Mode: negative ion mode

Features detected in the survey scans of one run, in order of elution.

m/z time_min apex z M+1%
1007.276 1.99 1.9e1 - -
668.055 2.02 1.7e1 - -
144.891 2.02 1.6e1 - -
148.898 2.02 1.1e1 - -
401.830 2.02 8.2e0 - -
143.902 2.04 1.5e1 - -
145.903 2.04 9.1e0 - -
613.137 2.06 2.3e1 - -
308.788 2.09 1.3e1 - -
777.242 2.13 1.7e1 - -
145.898 2.13 1.3e1 - -
220.828 2.13 7.1e0 - -
137.010 2.14 1.9e1 - -
140.900 2.16 1.9e1 - -
142.894 2.16 1.5e1 - -
148.902 2.18 1.1e1 - -
238.866 2.18 1.1e1 - -
321.769 2.18 4.1e0 - -
437.036 2.21 9.6e0 - -
307.779 2.23 1.0e1 - -
166.889 2.23 5.1e0 - -
246.938 2.24 2.4e1 - -
304.788 2.24 1.5e1 - -
180.855 2.24 9.1e0 - -
146.940 2.24 5.1e0 - -
667.062 2.26 2.0e1 - -
613.154 2.26 1.8e1 - -
244.855 2.30 1.1e1 - -
303.783 2.31 8.6e0 - -
202.894 2.31 4.1e0 - -
438.037 2.33 9.8e0 - -
143.898 2.36 1.6e1 - -
242.866 2.38 1.1e1 - -
102.949 2.38 7.5e0 - -
246.854 2.43 8.1e0 - -
240.859 2.45 1.2e1 - -
305.782 2.50 1.0e1 - -
176.850 2.50 9.1e0 - -
438.048 2.52 1.5e1 - -
612.131 2.55 1.5e1 - -
